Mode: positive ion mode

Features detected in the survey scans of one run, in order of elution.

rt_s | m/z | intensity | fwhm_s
1042 | 685.428 | 7.9e1 | 8
1042 | 711.588 | 7.8e1 | 4
1042 | 708.729 | 4.2e1 | 3
1042 | 416.306 | 3.5e1 | 5
1043 | 603.522 | 1.3e2 | 3
1043 | 464.394 | 9.4e1 | 6
1043 | 992.752 | 4.8e1 | 4
1043 | 639.657 | 3.4e1 | 6
1043 | 684.585 | 1.3e2 | 3
1043 | 569.467 | 1.2e2 | 9
1043 | 423.346 | 1.1e2 | 16
1043 | 478.412 | 9.6e1 | 14
1043 | 681.530 | 8.9e1 | 5
1043 | 685.438 | 7.8e1 | 4
1043 | 460.359 | 6.0e1 | 7
1043 | 229.140 | 3.6e1 | 7
1044 | 596.594 | 1.2e2 | 11
1044 | 501.397 | 1.2e2 | 4
1044 | 610.613 | 1.1e2 | 7
1044 | 948.724 | 7.3e1 | 4
1044 | 871.589 | 6.2e1 | 4
1044 | 706.711 | 5.8e1 | 8
1044 | 322.291 | 5.4e1 | 9
1044 | 418.324 | 3.7e1 | 4
1044 | 631.539 | 1.3e2 | 8
1044 | 684.574 | 1.2e2 | 4
1044 | 612.165 | 9.0e1 | 6
1044 | 726.623 | 8.2e1 | 4
1044 | 790.597 | 6.6e1 | 11
1044 | 759.572 | 4.7e1 | 5
1045 | 509.461 | 1.4e2 | 27
1045 | 584.490 | 1.3e2 | 6
1045 | 627.518 | 1.3e2 | 14
1045 | 549.498 | 1.1e2 | 9
1045 | 671.559 | 9.8e1 | 7
1045 | 395.332 | 8.8e1 | 6
1045 | 721.560 | 8.4e1 | 11
1045 | 910.651 | 5.7e1 | 5
1045 | 665.669 | 4.5e1 | 5
1045 | 544.454 | 1.1e2 | 15
1045 | 588.528 | 1.1e2 | 4
1045 | 510.482 | 1.1e2 | 6
1045 | 540.439 | 1.1e2 | 9
1045 | 660.622 | 1.0e2 | 7
1045 | 904.691 | 1.0e2 | 7
1045 | 431.322 | 8.4e1 | 4
1045 | 651.518 | 6.6e1 | 4
1045 | 446.327 | 6.6e1 | 3
1045 | 420.333 | 6.3e1 | 14
1045 | 195.122 | 4.3e1 | 7
1046 | 532.461 | 1.1e2 | 11
1046 | 638.644 | 9.7e1 | 4
1046 | 692.693 | 8.7e1 | 6
1046 | 380.322 | 8.6e1 | 11
1046 | 651.645 | 6.1e1 | 4
1046 | 349.288 | 4.8e1 | 9
1046 | 701.581 | 1.2e2 | 8
1046 | 865.622 | 9.1e1 | 5
1046 | 371.268 | 6.1e1 | 4
1046 | 866.647 | 5.5e1 | 3
1046 | 881.611 | 5.1e1 | 4
1046 | 720.719 | 4.4e1 | 6
1047 | 537.490 | 1.2e2 | 4
1047 | 558.469 | 9.8e1 | 6
1047 | 635.616 | 8.9e1 | 4
1047 | 383.328 | 6.5e1 | 14
1047 | 905.689 | 6.1e1 | 5
1047 | 791.587 | 4.4e1 | 7
1047 | 598.617 | 4.1e1 | 5
1047 | 643.538 | 1.1e2 | 14
1047 | 821.597 | 1.1e2 | 6
1047 | 623.521 | 9.5e1 | 11
1047 | 669.573 | 9.2e1 | 6
1047 | 405.311 | 9.1e1 | 18
1047 | 630.489 | 8.6e1 | 4
1047 | 830.649 | 6.6e1 | 3
1047 | 427.391 | 5.0e1 | 6
1048 | 541.444 | 1.1e2 | 7
1048 | 688.530 | 1.1e2 | 8
1048 | 717.566 | 9.1e1 | 6
1048 | 399.309 | 7.0e1 | 10
1048 | 688.665 | 6.5e1 | 5
1048 | 669.560 | 1.0e2 | 6
1048 | 525.498 | 8.5e1 | 7
1048 | 786.630 | 7.5e1 | 7
1048 | 486.384 | 7.0e1 | 9
1048 | 460.368 | 7.0e1 | 7
1049 | 523.480 | 1.3e2 | 13
1049 | 777.564 | 1.2e2 | 6
1049 | 624.627 | 1.1e2 | 8
1049 | 693.503 | 9.8e1 | 5
1049 | 694.509 | 9.7e1 | 5
1049 | 611.502 | 9.5e1 | 3
1049 | 697.585 | 8.6e1 | 6
1049 | 471.358 | 8.2e1 | 8
1049 | 651.533 | 7.1e1 | 7
1049 | 512.498 | 6.9e1 | 11
1049 | 741.610 | 6.3e1 | 3
1049 | 773.233 | 6.2e1 | 9
1049 | 681.688 | 3.3e1 | 3
1049 | 557.462 | 1.3e2 | 4
1049 | 733.552 | 1.2e2 | 8
1049 | 510.479 | 1.1e2 | 3
1049 | 567.464 | 9.6e1 | 4
1049 | 425.369 | 9.4e1 | 11
1049 | 696.607 | 9.3e1 | 10
1049 | 514.414 | 8.2e1 | 14
1049 | 772.234 | 7.0e1 | 11
1049 | 704.693 | 6.5e1 | 6
1049 | 787.630 | 6.4e1 | 5
1050 | 602.541 | 1.3e2 | 4
1050 | 629.532 | 1.1e2 | 7
1050 | 742.596 | 8.4e1 | 4
1050 | 502.411 | 8.0e1 | 7
1050 | 760.573 | 5.8e1 | 8
1050 | 457.342 | 5.6e1 | 4
1050 | 774.593 | 5.3e1 | 4
1050 | 470.439 | 4.8e1 | 6
1050 | 556.564 | 4.4e1 | 7
1050 | 546.474 | 1.3e2 | 9
1050 | 613.500 | 1.2e2 | 5
1050 | 439.383 | 1.1e2 | 8
1050 | 682.594 | 8.2e1 | 4
1050 | 749.527 | 8.1e1 | 6
1050 | 533.357 | 7.5e1 | 12
1050 | 431.328 | 7.4e1 | 6
1050 | 436.372 | 6.8e1 | 7
1050 | 313.233 | 6.5e1 | 3
1050 | 664.484 | 6.4e1 | 7
1050 | 761.581 | 5.0e1 | 9
1050 | 674.493 | 4.2e1 | 4
1050 | 427.299 | 4.0e1 | 8
1051 | 520.460 | 1.3e2 | 7
1051 | 689.530 | 1.2e2 | 6
1051 | 660.622 | 1.1e2 | 4
1051 | 583.473 | 1.1e2 | 10
1051 | 480.422 | 1.1e2 | 4
1051 | 471.365 | 7.7e1 | 9
1051 | 716.558 | 7.6e1 | 6
1051 | 709.597 | 7.3e1 | 5
1051 | 774.235 | 5.9e1 | 15
1051 | 770.637 | 5.7e1 | 9
1051 | 336.285 | 5.5e1 | 7
1051 | 354.284 | 5.0e1 | 14
1051 | 195.122 | 3.6e1 | 5
1051 | 568.567 | 1.1e2 | 12
1051 | 664.656 | 9.8e1 | 4
1051 | 102.089 | 8.9e1 | 51
1051 | 526.524 | 8.5e1 | 9
1051 | 403.297 | 4.6e1 | 4
1051 | 625.631 | 4.2e1 | 3
1051 | 352.299 | 4.0e1 | 6
1051 | 358.260 | 3.9e1 | 8
1052 | 565.535 | 1.1e2 | 4
1052 | 712.618 | 1.0e2 | 6
1052 | 544.466 | 9.9e1 | 7
1052 | 476.401 | 9.2e1 | 20
1052 | 683.563 | 8.3e1 | 11
1052 | 540.431 | 8.3e1 | 4
1052 | 688.189 | 7.9e1 | 5
1052 | 408.351 | 7.3e1 | 5
1052 | 680.692 | 7.1e1 | 8
1052 | 474.379 | 6.5e1 | 6
1052 | 772.238 | 6.3e1 | 12
1052 | 692.710 | 4.9e1 | 4
1052 | 654.562 | 1.3e2 | 4
1052 | 631.544 | 1.2e2 | 4
1052 | 555.449 | 1.1e2 | 7
1052 | 464.399 | 1.0e2 | 5
1052 | 712.603 | 9.8e1 | 5
1052 | 483.449 | 8.3e1 | 5
1052 | 651.641 | 7.1e1 | 8
1052 | 690.672 | 7.1e1 | 4
1052 | 666.673 | 7.0e1 | 4
1052 | 525.504 | 5.9e1 | 9
1052 | 704.543 | 5.6e1 | 4
1052 | 762.214 | 4.8e1 | 5
1053 | 621.566 | 1.2e2 | 4
1053 | 650.647 | 1.0e2 | 3
1053 | 554.550 | 9.3e1 | 6
1053 | 687.564 | 8.6e1 | 5
1053 | 431.323 | 7.4e1 | 5
1053 | 689.660 | 5.0e1 | 5
1053 | 398.342 | 4.6e1 | 3
1053 | 789.612 | 4.2e1 | 3
1053 | 392.295 | 3.7e1 | 4
1053 | 251.183 | 3.3e1 | 5
1053 | 616.480 | 1.3e2 | 7
1053 | 397.339 | 8.3e1 | 5
1053 | 525.408 | 8.3e1 | 7
1053 | 713.603 | 7.5e1 | 17
1053 | 723.604 | 6.0e1 | 3
1053 | 182.188 | 3.9e1 | 4
1054 | 585.480 | 1.3e2 | 22
1054 | 560.495 | 1.2e2 | 15
1054 | 655.550 | 1.1e2 | 14
1054 | 391.283 | 8.2e1 | 8
1054 | 679.553 | 6.6e1 | 3
1054 | 625.619 | 6.5e1 | 4
1054 | 702.209 | 5.1e1 | 4
